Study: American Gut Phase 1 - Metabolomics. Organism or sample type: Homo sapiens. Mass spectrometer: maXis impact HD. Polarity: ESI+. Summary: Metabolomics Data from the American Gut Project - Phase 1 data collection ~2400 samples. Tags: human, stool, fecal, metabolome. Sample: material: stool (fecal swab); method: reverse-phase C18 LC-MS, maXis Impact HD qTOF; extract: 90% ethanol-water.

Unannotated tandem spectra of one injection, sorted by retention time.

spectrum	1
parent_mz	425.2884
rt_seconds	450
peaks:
> [95.0834:0.071]
> [165.0958:0.064]
> [168.0612:0.095]
> [252.2310:0.095]
> [283.2608:0.057]
> [302.6967:0.054]
> [302.9807:0.068]
> [333.1711:0.071]
> [345.2679:0.054]
> [401.9541:0.057]
> [403.3282:0.095]
> [408.4539:0.057]
> [423.2436:0.088]
> [423.7070:0.061]
> [425.2919:1.000]

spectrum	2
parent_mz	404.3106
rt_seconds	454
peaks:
> [103.0431:0.059]
> [104.0411:0.056]
> [120.0802:0.069]
> [135.0275:0.061]
> [147.0590:0.069]
> [166.0865:0.127]
> [185.0268:0.064]
> [283.2645:1.000]
> [284.2582:0.204]
> [286.1305:0.053]
> [322.8374:0.071]

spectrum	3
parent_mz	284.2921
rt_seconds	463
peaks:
> [85.1025:0.057]
> [89.0570:0.028]
> [97.0624:0.054]
> [101.0474:0.068]
> [113.1295:0.060]
> [115.0806:0.036]
> [138.1336:0.047]
> [169.1526:0.046]
> [181.1871:0.038]
> [228.2377:0.041]
> [239.1579:0.040]
> [242.2800:0.033]
> [247.2374:0.041]
> [265.2533:0.052]
> [266.2559:0.041]
> [267.0260:0.030]
> [284.2928:1.000]

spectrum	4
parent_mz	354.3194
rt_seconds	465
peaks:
> [77.0034:0.194]
> [93.0363:0.208]
> [95.0151:0.115]
> [99.0633:0.082]
> [129.0769:0.167]
> [163.0970:0.076]
> [183.1571:0.096]
> [195.1754:0.082]
> [205.1726:0.098]
> [286.2704:0.093]
> [310.3130:0.104]
> [313.2889:0.175]
> [329.2956:0.098]
> [331.3018:1.000]
> [332.3018:0.262]
> [333.3045:0.090]
> [352.1659:0.082]
> [354.3229:0.429]

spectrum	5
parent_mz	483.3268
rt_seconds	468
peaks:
> [89.0586:0.019]
> [97.0999:0.018]
> [117.0909:0.018]
> [188.1023:0.018]
> [208.9944:0.018]
> [227.1019:0.016]
> [231.0826:0.016]
> [259.1021:0.025]
> [283.2632:0.014]
> [285.1373:0.020]
> [309.2684:0.018]
> [339.9906:0.018]
> [411.2078:0.015]
> [432.2177:0.016]
> [481.3517:1.000]
> [481.4366:0.018]
> [481.5615:0.014]
> [483.3303:0.176]

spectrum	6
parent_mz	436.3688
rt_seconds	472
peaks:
> [82.9414:0.085]
> [87.0406:0.076]
> [98.9838:1.000]
> [99.9891:0.074]
> [100.9853:0.076]
> [116.9901:0.097]
> [164.0967:0.059]
> [166.0840:0.076]
> [177.1112:0.088]
> [215.0006:0.076]
> [227.1960:0.062]
> [239.1477:0.059]
> [283.2846:0.088]
> [305.7612:0.062]
> [341.3193:0.065]
> [366.2542:0.074]
> [434.3137:0.068]
> [436.3651:0.068]

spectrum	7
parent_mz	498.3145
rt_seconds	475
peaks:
> [89.0554:0.197]
> [95.0451:0.055]
> [109.0987:0.072]
> [111.1178:0.057]
> [133.0849:0.484]
> [151.1483:0.061]
> [177.1152:0.057]
> [199.1238:0.061]
> [203.1296:0.055]
> [208.9093:0.077]
> [214.1844:0.064]
> [241.1956:0.055]
> [311.2947:1.000]
> [312.2964:0.333]
> [457.3344:0.061]
> [478.8178:0.064]
> [495.3282:0.214]
> [495.8239:0.403]

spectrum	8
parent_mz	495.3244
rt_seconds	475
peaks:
> [80.0558:0.027]
> [89.0580:0.205]
> [98.9846:0.036]
> [99.1147:0.030]
> [124.0788:0.039]
> [133.0852:0.185]
> [134.0885:0.035]
> [143.1113:0.027]
> [177.1130:0.086]
> [221.1304:0.059]
> [283.1792:0.027]
> [309.1871:0.027]
> [311.2938:0.831]
> [312.2962:0.134]
> [313.3014:0.085]
> [478.7288:0.032]
> [493.2187:0.027]
> [495.3241:1.000]

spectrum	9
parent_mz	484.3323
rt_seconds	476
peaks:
> [81.0698:0.094]
> [85.1048:0.094]
> [89.0580:0.205]
> [95.0817:0.067]
> [133.0833:0.151]
> [174.1560:0.077]
> [177.1105:0.124]
> [183.1711:0.077]
> [227.1989:0.171]
> [233.1744:0.064]
> [267.2740:0.081]
> [311.2961:1.000]
> [312.2965:0.275]
> [351.1799:0.077]
> [378.0453:0.154]
> [437.3256:0.091]
> [481.3493:0.074]
> [482.2982:0.081]

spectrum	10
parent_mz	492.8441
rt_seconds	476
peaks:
> [89.0587:0.204]
> [91.0572:0.047]
> [133.0836:0.214]
> [171.1352:0.095]
> [177.1156:0.108]
> [179.1094:0.036]
> [199.1707:0.040]
> [214.1157:0.049]
> [227.2024:0.054]
> [267.2667:0.038]
> [277.1038:0.041]
> [297.2774:0.060]
> [311.2552:0.079]
> [311.2964:1.000]
> [312.2927:0.115]
> [356.3326:0.041]
> [481.2402:0.046]
> [490.3433:0.038]

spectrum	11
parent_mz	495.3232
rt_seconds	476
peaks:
> [87.0419:0.019]
> [89.0586:0.022]
> [95.0851:0.028]
> [117.0933:0.020]
> [133.0851:0.123]
> [155.0990:0.021]
> [175.0957:0.023]
> [177.1111:0.111]
> [178.1165:0.022]
> [227.1983:0.017]
> [249.2663:0.022]
> [267.2653:0.036]
> [311.2938:0.503]
> [312.2968:0.169]
> [313.3104:0.028]
> [407.0134:0.019]
> [447.2150:0.018]
> [495.3235:1.000]

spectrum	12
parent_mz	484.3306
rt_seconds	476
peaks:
> [87.0455:0.070]
> [89.0569:0.105]
> [93.8902:0.063]
> [133.0881:0.094]
> [137.1387:0.105]
> [167.0910:0.072]
> [184.8928:0.105]
> [188.1030:0.074]
> [210.1141:0.111]
> [212.8211:0.072]
> [267.2679:0.111]
> [310.9673:0.070]
> [311.2939:1.000]
> [312.3020:0.427]
> [313.2983:0.200]
> [351.2576:0.070]
> [377.2147:0.070]
> [427.2730:0.070]

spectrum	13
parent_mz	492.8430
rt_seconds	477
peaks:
> [87.0422:0.036]
> [89.0578:0.126]
> [133.0826:0.067]
> [177.1096:0.043]
> [210.1206:0.037]
> [221.1372:0.027]
> [267.2365:0.036]
> [267.2652:0.064]
> [283.0107:0.032]
> [309.1909:0.032]
> [309.2796:0.029]
> [311.2943:1.000]
> [312.2993:0.174]
> [371.2238:0.030]
> [377.2065:0.043]
> [415.2589:0.031]
> [471.3166:0.029]
> [492.8478:0.037]

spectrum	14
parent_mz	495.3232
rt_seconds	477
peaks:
> [87.0409:0.032]
> [89.0590:0.062]
> [109.0995:0.019]
> [124.0851:0.016]
> [131.0744:0.017]
> [133.0855:0.083]
> [163.9427:0.016]
> [166.0909:0.015]
> [174.0712:0.014]
> [177.1100:0.115]
> [221.1369:0.051]
> [292.2886:0.016]
> [311.2934:0.476]
> [312.2998:0.056]
> [484.3397:0.014]
> [493.2213:0.015]
> [493.7894:0.016]
> [495.3234:1.000]

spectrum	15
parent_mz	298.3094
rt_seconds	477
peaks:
> [95.0843:0.075]
> [108.0523:0.066]
> [197.1913:0.060]
> [212.0789:0.072]
> [221.0091:0.084]
> [256.2601:0.746]
> [257.2674:0.159]
> [258.2670:0.102]
> [263.2385:0.063]
> [298.3122:1.000]

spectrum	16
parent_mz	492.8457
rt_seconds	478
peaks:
> [87.0450:0.032]
> [89.0586:0.144]
> [111.0732:0.048]
> [133.0851:0.293]
> [166.0895:0.038]
> [177.1084:0.092]
> [200.1750:0.034]
> [213.1077:0.044]
> [221.1369:0.037]
> [269.3001:0.033]
> [283.2584:0.033]
> [297.2833:0.056]
> [311.2941:1.000]
> [312.2996:0.143]
> [373.3169:0.032]
> [478.1881:0.048]
> [478.3227:0.032]
> [491.3249:0.037]

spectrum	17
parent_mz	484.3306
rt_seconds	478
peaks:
> [89.0594:0.172]
> [95.0888:0.076]
> [97.1009:0.049]
> [117.0902:0.055]
> [135.1187:0.051]
> [188.1012:0.064]
> [233.1771:0.066]
> [245.1490:0.066]
> [311.2946:1.000]
> [312.2934:0.323]
> [313.2690:0.068]
> [427.2675:0.057]
> [428.2752:0.089]
> [464.3937:0.064]
> [481.3503:0.074]
> [482.2788:0.078]
> [482.3749:0.070]
> [484.3264:0.059]

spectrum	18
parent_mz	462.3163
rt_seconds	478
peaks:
> [87.0446:0.094]
> [127.0727:0.081]
> [133.0852:0.207]
> [135.0829:0.094]
> [147.0815:0.110]
> [162.9127:0.091]
> [201.1657:0.084]
> [263.2727:0.084]
> [267.2617:0.129]
> [283.2614:0.081]
> [311.2943:1.000]
> [312.2941:0.084]
> [317.2808:0.078]
> [323.2956:0.078]
> [329.6888:0.087]
> [378.2277:0.100]
> [379.2326:0.081]
> [384.3076:0.078]

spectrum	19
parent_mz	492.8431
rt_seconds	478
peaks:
> [87.0411:0.075]
> [102.0661:0.082]
> [120.0860:0.059]
> [133.0587:0.068]
> [133.0787:0.059]
> [175.0954:0.068]
> [177.1147:0.290]
> [221.1546:0.071]
> [227.1937:0.066]
> [242.1323:0.068]
> [251.1952:0.071]
> [311.2931:1.000]
> [312.2929:0.224]
> [313.3004:0.068]
> [343.7542:0.068]
> [351.2102:0.098]
> [415.2372:0.080]
> [491.3000:0.073]

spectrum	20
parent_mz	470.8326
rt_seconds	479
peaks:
> [87.0422:0.109]
> [89.0559:0.105]
> [133.0859:0.059]
> [139.0715:0.048]
> [171.1240:0.078]
> [173.1135:0.070]
> [177.1007:0.048]
> [188.0993:0.068]
> [192.9291:0.061]
> [221.1465:0.111]
> [227.2110:0.044]
> [266.1548:0.044]
> [267.2776:0.068]
> [282.2757:0.050]
> [308.8284:0.050]
> [311.2948:1.000]
> [312.2921:0.113]
> [441.2835:0.052]

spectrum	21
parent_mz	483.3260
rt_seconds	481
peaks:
> [109.1013:0.034]
> [115.1088:0.030]
> [175.1329:0.043]
> [177.1118:0.029]
> [277.0443:0.027]
> [309.1665:0.038]
> [311.2346:0.027]
> [311.2913:0.128]
> [325.2477:0.025]
> [376.6831:0.024]
> [405.8446:0.024]
> [435.2053:0.026]
> [478.0568:0.030]
> [480.4269:0.026]
> [481.2824:0.026]
> [481.3538:0.052]
> [481.5154:0.026]
> [483.3280:1.000]

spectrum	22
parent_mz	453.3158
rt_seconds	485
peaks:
> [89.0588:0.034]
> [133.1000:0.035]
> [161.0871:0.045]
> [199.0392:0.025]
> [207.1782:0.027]
> [268.3062:0.034]
> [311.2908:0.054]
> [334.3864:0.023]
> [382.1602:0.030]
> [395.2814:0.023]
> [451.3040:0.025]
> [453.3212:1.000]

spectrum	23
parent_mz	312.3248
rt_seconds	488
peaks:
> [81.0694:0.105]
> [83.0842:0.046]
> [88.0741:0.029]
> [116.1077:0.051]
> [131.9742:0.031]
> [149.0638:0.043]
> [167.0758:0.029]
> [177.1117:0.029]
> [268.3032:0.045]
> [270.2768:0.099]
> [291.8910:0.032]
> [292.3056:0.040]
> [294.1972:0.034]
> [295.1236:0.051]
> [309.6774:0.032]
> [309.8117:0.035]
> [310.3182:0.094]
> [312.3221:1.000]

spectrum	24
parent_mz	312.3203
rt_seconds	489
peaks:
> [88.0725:0.062]
> [101.0566:0.044]
> [139.1105:0.078]
> [229.7599:0.064]
> [270.2800:0.172]
> [310.2128:0.044]
> [310.3122:0.083]
> [312.3241:1.000]

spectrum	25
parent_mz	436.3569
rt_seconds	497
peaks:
> [97.0650:0.073]
> [98.9827:1.000]
> [118.9951:0.054]
> [190.8979:0.042]
> [214.9861:0.046]
> [221.2251:0.042]
> [229.2010:0.035]
> [242.2814:0.035]
> [267.1719:0.065]
> [285.1493:0.056]
> [311.2975:0.255]
> [312.2901:0.098]
> [370.7800:0.050]
> [423.2443:0.040]
> [430.2608:0.050]
> [434.2941:0.035]

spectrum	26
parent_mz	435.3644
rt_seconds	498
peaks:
> [98.9832:1.000]
> [109.0920:0.038]
> [127.1427:0.048]
> [169.1915:0.042]
> [170.0769:0.065]
> [196.9749:0.063]
> [197.0089:0.121]
> [213.0058:0.106]
> [215.0081:0.044]
> [215.9921:0.044]
> [230.9831:0.044]
> [247.0145:0.048]
> [267.1720:0.063]
> [321.1358:0.046]
> [322.1455:0.048]
> [416.3642:0.038]
> [433.2473:0.058]
> [433.2975:0.071]

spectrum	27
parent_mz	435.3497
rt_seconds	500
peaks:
> [80.9733:0.053]
> [98.9830:1.000]
> [116.9967:0.186]
> [164.9806:0.041]
> [183.2139:0.040]
> [184.9923:0.043]
> [198.0088:0.040]
> [198.9843:0.075]
> [209.9144:0.038]
> [210.9870:0.038]
> [229.9845:0.038]
> [245.1342:0.062]
> [283.0950:0.077]
> [283.2667:0.045]
> [299.0925:0.055]
> [351.1850:0.053]
> [357.2281:0.043]
> [433.3051:0.092]

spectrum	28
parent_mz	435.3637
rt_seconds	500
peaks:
> [98.9826:1.000]
> [99.9903:0.049]
> [116.9953:0.131]
> [125.0983:0.035]
> [135.0176:0.036]
> [177.1617:0.039]
> [194.9990:0.051]
> [214.0020:0.057]
> [229.0016:0.043]
> [231.0185:0.043]
> [235.0028:0.045]
> [247.0114:0.047]
> [247.1038:0.051]
> [249.0068:0.038]
> [268.1067:0.042]
> [351.1808:0.047]
> [377.2578:0.042]
> [433.2906:0.127]

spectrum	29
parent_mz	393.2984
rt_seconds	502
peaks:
> [109.0991:0.168]
> [140.0688:0.057]
> [149.0226:0.225]
> [167.0294:0.237]
> [168.0336:0.079]
> [247.0759:0.076]
> [350.1086:0.098]
> [370.7629:0.089]
> [391.1939:0.066]
> [391.2778:0.054]
> [393.3021:1.000]

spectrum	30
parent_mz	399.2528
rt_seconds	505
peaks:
> [89.0607:0.052]
> [101.0944:0.311]
> [102.0988:0.078]
> [143.0044:0.038]
> [199.0690:0.512]
> [200.0786:0.113]
> [201.0776:0.083]
> [212.2320:0.057]
> [243.0947:0.130]
> [280.1472:0.059]
> [299.1610:1.000]
> [300.1761:0.059]
> [301.1253:0.047]
> [343.1815:0.045]
> [397.3407:0.038]
> [399.2542:0.722]

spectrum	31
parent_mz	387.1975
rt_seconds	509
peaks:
> [89.0575:0.065]
> [184.0369:0.067]
> [222.1646:0.052]
> [233.2261:0.062]
> [273.1624:0.054]
> [284.2702:0.059]
> [297.0786:0.062]
> [321.8105:0.054]
> [328.1784:0.096]
> [339.3374:0.070]
> [341.1991:0.049]
> [342.1935:0.101]
> [385.2239:0.090]
> [385.2651:0.176]
> [387.1956:1.000]

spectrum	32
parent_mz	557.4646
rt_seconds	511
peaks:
> [87.0426:0.049]
> [115.1091:0.053]
> [117.0872:0.048]
> [130.0841:0.034]
> [133.0838:0.029]
> [137.0906:0.034]
> [175.1310:0.029]
> [233.1767:0.040]
> [252.2684:0.034]
> [282.3221:0.029]
> [286.0021:0.029]
> [293.0992:0.027]
> [326.2999:0.033]
> [327.1365:0.033]
> [354.2513:0.027]
> [446.3312:0.037]
> [543.4752:0.028]
> [555.3860:1.000]

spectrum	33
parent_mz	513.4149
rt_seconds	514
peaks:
> [81.0691:0.080]
> [87.0413:0.058]
> [89.0577:0.058]
> [133.0838:0.072]
> [143.0725:0.072]
> [156.9733:0.055]
> [177.9593:0.058]
> [207.0232:0.070]
> [256.2602:0.092]
> [265.2545:0.072]
> [283.2678:0.060]
> [342.1486:0.055]
> [346.0364:0.070]
> [439.3507:0.072]
> [479.2625:0.055]
> [510.3814:0.125]
> [511.3604:0.417]
> [513.4130:1.000]

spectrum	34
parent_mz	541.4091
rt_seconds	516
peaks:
> [87.0432:0.108]
> [117.0890:0.079]
> [129.0748:0.085]
> [133.0877:0.092]
> [136.1054:0.067]
> [142.0264:0.185]
> [177.1626:0.082]
> [199.1288:0.087]
> [225.1795:0.072]
> [283.2812:0.159]
> [285.2897:0.079]
> [359.1493:0.069]
> [375.2074:0.120]
> [395.3604:0.067]
> [437.9619:0.082]
> [538.5393:0.164]
> [539.3743:0.085]
> [541.4122:1.000]

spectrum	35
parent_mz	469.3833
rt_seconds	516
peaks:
> [85.1015:0.446]
> [86.1008:0.216]
> [103.0743:0.432]
> [104.9905:0.365]
> [177.0820:0.338]
> [184.8910:0.419]
> [262.8374:0.352]
> [301.0587:0.284]
> [367.8062:0.365]
> [369.7181:0.378]
> [388.2684:0.257]
> [396.0023:0.270]
> [407.3181:0.554]
> [427.4127:0.243]
> [466.3592:0.243]
> [466.5260:1.000]
> [467.2943:0.514]
> [467.3636:0.378]

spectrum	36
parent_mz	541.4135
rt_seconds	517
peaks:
> [117.0922:0.391]
> [120.0900:0.326]
> [142.0232:0.304]
> [163.1261:0.250]
> [175.1292:0.228]
> [177.1086:0.272]
> [243.1205:0.282]
> [282.2789:0.619]
> [283.2873:0.293]
> [373.1545:0.304]
> [389.2590:0.293]
> [404.0537:0.315]
> [431.2643:0.326]
> [435.4023:0.228]
> [493.7646:0.359]
> [537.5474:0.293]
> [538.3955:0.326]
> [538.5404:1.000]

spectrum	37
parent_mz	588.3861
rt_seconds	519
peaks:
> [117.0871:0.110]
> [193.1164:0.073]
> [199.1667:0.093]
> [227.2018:0.249]
> [255.2344:0.080]
> [273.2038:0.067]
> [310.3123:0.075]
> [366.2977:0.067]
> [367.2626:0.090]
> [393.9725:0.062]
> [475.9884:0.067]
> [558.0125:0.178]
> [569.9150:0.064]
> [572.4673:0.077]
> [585.9025:0.108]
> [586.0486:0.232]
> [586.4287:0.101]
> [588.3883:1.000]

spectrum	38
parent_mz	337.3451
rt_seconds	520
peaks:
> [85.0269:0.209]
> [95.0848:0.184]
> [98.1095:0.310]
> [99.1126:0.177]
> [101.0772:0.127]
> [109.1005:0.127]
> [121.1018:0.165]
> [139.1118:0.139]
> [142.1239:0.127]
> [163.1460:0.139]
> [226.2170:0.120]
> [254.7132:0.139]
> [282.2768:0.222]
> [317.1944:0.177]
> [321.0252:0.165]
> [322.8194:0.240]
> [337.3490:1.000]

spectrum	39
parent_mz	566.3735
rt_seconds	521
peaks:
> [87.0398:0.080]
> [117.0942:0.101]
> [123.1117:0.056]
> [214.1430:0.082]
> [227.2000:0.652]
> [228.1989:0.099]
> [282.2813:0.165]
> [298.2691:0.064]
> [299.2589:0.061]
> [299.3060:0.115]
> [310.3143:0.560]
> [311.3172:0.172]
> [327.3286:0.080]
> [407.2401:0.094]
> [523.6699:0.073]
> [563.3997:0.099]
> [564.3958:0.177]
> [566.3690:1.000]

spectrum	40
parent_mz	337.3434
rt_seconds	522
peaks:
> [83.0787:0.690]
> [84.0857:0.571]
> [99.1144:0.571]
> [109.0969:0.381]
> [110.0959:1.000]
> [149.1155:0.738]
> [153.1609:0.500]
> [167.1697:0.548]
> [168.1426:0.595]
> [181.1596:0.595]
> [198.1895:0.667]
> [276.8618:0.476]
> [283.1825:0.476]
> [291.2541:0.500]
> [320.3463:0.619]
> [320.9145:0.381]
> [321.3195:0.452]

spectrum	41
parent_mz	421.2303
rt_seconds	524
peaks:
> [87.0433:0.053]
> [89.0528:0.053]
> [179.1052:0.053]
> [203.0430:0.053]
> [221.1320:0.053]
> [223.1142:0.035]
> [239.1478:0.081]
> [242.1816:0.046]
> [265.0817:0.055]
> [267.2631:0.042]
> [321.1455:0.224]
> [377.1245:0.051]
> [403.3042:0.037]
> [421.2279:1.000]

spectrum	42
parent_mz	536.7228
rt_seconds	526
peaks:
> [75.0428:0.095]
> [175.1327:0.086]
> [176.1361:0.095]
> [186.1240:0.095]
> [215.1488:0.211]
> [224.0595:0.174]
> [256.2347:0.086]
> [280.0187:0.092]
> [281.2951:0.105]
> [282.2796:1.000]
> [283.2805:0.155]
> [299.3044:0.283]
> [313.2008:0.138]
> [331.2103:0.086]
> [464.3240:0.109]
> [481.3489:0.095]
> [509.4209:0.109]
> [534.6014:0.086]

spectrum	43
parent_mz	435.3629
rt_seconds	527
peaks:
> [98.9835:1.000]
> [116.9919:0.047]
> [133.0786:0.038]
> [164.9839:0.027]
> [195.0025:0.027]
> [197.0063:0.048]
> [198.0132:0.085]
> [198.9928:0.061]
> [215.9883:0.041]
> [228.9972:0.032]
> [237.0388:0.031]
> [265.1062:0.028]
> [267.0817:0.049]
> [267.1199:0.028]
> [267.1711:0.059]
> [301.1154:0.031]
> [321.1442:0.040]
> [433.2990:0.138]

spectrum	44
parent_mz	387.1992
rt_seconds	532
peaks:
> [89.0613:0.074]
> [211.1280:0.047]
> [225.0544:0.069]
> [339.3340:0.128]
> [341.1853:0.076]
> [342.2087:0.057]
> [351.2090:0.069]
> [385.2535:0.243]
> [387.2001:1.000]

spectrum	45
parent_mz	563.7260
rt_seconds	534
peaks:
> [81.0311:0.198]
> [117.0938:0.080]
> [272.1791:0.094]
> [281.2931:0.156]
> [282.2341:0.091]
> [282.2766:1.000]
> [309.3106:0.094]
> [309.3347:0.158]
> [310.3089:0.416]
> [311.3203:0.102]
> [313.2029:0.083]
> [327.3297:0.239]
> [370.1640:0.083]
> [409.7928:0.099]
> [515.3486:0.099]
> [560.3718:0.083]
> [560.4712:0.083]
> [561.3292:0.979]

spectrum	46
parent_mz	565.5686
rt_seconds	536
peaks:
> [81.0295:0.078]
> [85.1026:0.067]
> [117.0925:0.081]
> [186.1240:0.133]
> [247.8317:0.075]
> [267.1817:0.089]
> [281.2984:0.229]
> [282.2805:1.000]
> [283.2891:0.078]
> [299.2994:0.183]
> [309.3358:0.099]
> [310.3104:0.934]
> [311.3304:0.080]
> [327.3388:0.164]
> [371.2372:0.070]
> [525.7815:0.084]
> [562.3194:0.083]
> [565.5702:0.867]

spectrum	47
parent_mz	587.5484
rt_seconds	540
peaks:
> [87.0401:0.069]
> [115.0749:0.056]
> [183.1346:0.058]
> [184.1137:0.056]
> [214.9778:0.069]
> [227.9241:0.061]
> [233.1640:0.063]
> [234.1791:0.063]
> [351.9499:0.058]
> [366.2684:0.134]
> [421.2457:0.074]
> [455.9597:0.065]
> [545.3685:0.061]
> [558.0221:0.478]
> [559.0120:0.071]
> [584.4694:0.141]
> [585.4529:0.093]
> [587.5523:1.000]

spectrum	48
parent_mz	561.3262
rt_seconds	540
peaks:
> [87.0417:0.161]
> [90.9743:0.040]
> [117.0898:0.094]
> [124.0857:0.073]
> [186.1194:0.055]
> [281.2922:0.132]
> [282.2782:0.773]
> [283.2793:0.049]
> [299.3082:0.223]
> [309.3237:0.043]
> [310.3099:1.000]
> [311.3197:0.045]
> [327.3289:0.042]
> [558.4527:0.042]
> [559.3807:0.370]
> [559.4775:0.176]
> [559.5035:0.173]
> [561.3260:0.307]

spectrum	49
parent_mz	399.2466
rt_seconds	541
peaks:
> [83.0833:0.139]
> [101.0951:0.294]
> [102.0958:0.035]
> [111.0796:0.042]
> [143.0053:0.041]
> [190.8802:0.036]
> [191.9024:0.058]
> [199.0719:0.845]
> [200.0744:0.120]
> [218.0889:0.041]
> [237.1485:0.038]
> [257.1466:0.042]
> [299.1599:0.907]
> [299.8842:0.038]
> [300.1611:0.314]
> [377.0094:0.038]
> [379.3298:0.046]
> [399.2479:1.000]

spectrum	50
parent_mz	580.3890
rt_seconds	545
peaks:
> [125.1002:0.102]
> [173.0917:0.096]
> [175.1358:0.140]
> [186.1208:0.176]
> [227.2044:0.102]
> [285.8440:0.099]
> [297.0896:0.096]
> [313.2733:0.090]
> [316.2007:0.102]
> [324.2873:0.096]
> [435.3263:0.102]
> [478.3032:0.093]
> [561.5029:0.099]
> [563.3640:0.125]
> [577.4301:0.170]
> [577.8869:0.191]
> [578.4016:0.245]
> [580.3891:1.000]

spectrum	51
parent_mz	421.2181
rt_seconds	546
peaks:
> [88.0477:0.239]
> [106.0773:0.272]
> [146.9824:1.000]
> [164.9948:0.283]
> [203.0997:0.402]
> [221.0495:0.293]
> [221.0680:0.293]
> [223.1109:0.196]
> [223.1300:0.272]
> [227.1960:0.228]
> [233.2278:0.359]
> [239.1319:0.250]
> [321.1434:0.695]
> [419.0773:0.206]
> [419.2656:0.196]

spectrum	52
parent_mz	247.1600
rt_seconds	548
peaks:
> [124.0873:1.000]
> [125.0835:0.133]
> [148.0904:0.115]
> [165.1068:0.051]
> [206.1427:0.046]
> [247.1622:0.072]

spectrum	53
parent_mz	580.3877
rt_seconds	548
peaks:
> [117.0895:0.254]
> [118.0914:0.130]
> [129.8440:0.140]
> [157.1219:0.178]
> [175.1304:0.143]
> [186.1260:0.124]
> [213.1152:0.146]
> [215.1239:0.124]
> [233.1806:0.190]
> [273.1837:0.203]
> [280.2676:0.168]
> [282.2788:0.197]
> [302.2224:0.111]
> [324.2912:0.156]
> [329.3437:0.127]
> [412.0047:0.181]
> [577.3089:0.130]
> [580.3865:1.000]

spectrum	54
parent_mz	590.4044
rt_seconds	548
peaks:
> [81.0320:0.043]
> [87.0432:0.091]
> [101.0977:0.048]
> [123.0844:0.043]
> [244.1547:0.041]
> [310.3134:0.155]
> [331.7275:0.041]
> [334.2333:0.044]
> [348.2579:0.052]
> [366.2694:0.074]
> [367.2666:0.040]
> [421.2395:0.082]
> [464.3915:0.043]
> [587.4780:0.087]
> [587.5480:1.000]
> [588.3661:0.079]
> [588.5477:0.392]
> [590.4009:0.390]

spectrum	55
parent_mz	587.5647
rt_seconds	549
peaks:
> [81.0296:0.442]
> [87.0428:0.361]
> [118.0956:0.218]
> [124.0065:0.388]
> [170.1163:0.292]
> [190.8995:0.245]
> [212.9136:0.211]
> [233.1721:0.204]
> [245.9450:0.265]
> [255.1507:0.225]
> [287.9472:0.238]
> [334.2305:0.211]
> [352.2480:0.211]
> [376.0864:0.204]
> [421.2302:0.258]
> [558.0139:0.694]
> [562.5724:0.272]
> [586.0483:1.000]

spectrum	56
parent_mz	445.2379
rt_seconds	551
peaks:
> [149.0465:0.055]
> [165.0998:0.073]
> [189.0970:0.080]
> [199.1465:0.055]
> [253.1725:0.055]
> [275.1222:0.086]
> [307.2992:0.061]
> [311.2725:0.089]
> [341.1957:0.147]
> [343.0018:0.064]
> [353.2285:0.098]
> [399.1986:0.086]
> [399.2447:0.388]
> [400.2512:0.199]
> [424.2354:0.083]
> [442.3962:0.058]
> [443.3319:0.431]
> [445.2403:1.000]

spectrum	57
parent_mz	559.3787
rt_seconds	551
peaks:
> [87.0382:0.086]
> [124.0857:0.623]
> [125.0744:0.131]
> [203.1401:0.097]
> [205.1931:0.097]
> [257.2361:0.100]
> [282.2764:0.249]
> [291.8278:0.093]
> [357.2515:0.090]
> [386.4709:0.125]
> [435.3719:0.097]
> [516.3255:0.149]
> [556.3719:0.159]
> [556.5289:0.090]
> [557.4554:0.204]
> [557.4956:0.100]
> [557.6304:0.125]
> [559.3814:1.000]

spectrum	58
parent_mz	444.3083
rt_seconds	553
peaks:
> [93.0677:0.275]
> [178.1219:0.275]
> [199.0717:0.325]
> [200.0522:0.175]
> [203.1731:0.150]
> [217.1965:0.200]
> [248.8775:0.158]
> [267.0103:0.233]
> [283.1630:0.292]
> [299.1577:1.000]
> [353.2345:0.175]
> [399.2423:0.775]
> [399.3556:0.150]
> [399.4259:0.158]
> [400.2558:0.392]
> [428.2495:0.167]

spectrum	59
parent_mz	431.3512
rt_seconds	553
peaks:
> [85.0018:0.062]
> [98.9834:1.000]
> [116.9947:0.127]
> [123.1167:0.098]
> [124.0846:0.079]
> [131.0833:0.062]
> [163.0579:0.067]
> [165.0857:0.072]
> [167.0699:0.237]
> [168.0713:0.065]
> [181.1962:0.120]
> [192.1265:0.082]
> [221.1162:0.062]
> [233.1473:0.062]
> [267.1685:0.134]
> [429.2834:0.300]
> [429.4445:0.089]
> [431.3476:0.511]

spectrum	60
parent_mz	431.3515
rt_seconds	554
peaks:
> [98.9831:1.000]
> [116.9903:0.070]
> [137.0535:0.096]
> [165.0561:0.067]
> [165.1614:0.087]
> [167.0664:0.244]
> [168.0696:0.122]
> [181.0835:0.061]
> [190.9022:0.061]
> [191.1027:0.074]
> [196.9593:0.067]
> [207.0945:0.070]
> [235.1306:0.100]
> [267.1728:0.063]
> [270.2260:0.078]
> [357.2221:0.070]
> [429.2841:0.117]
> [431.3545:0.985]
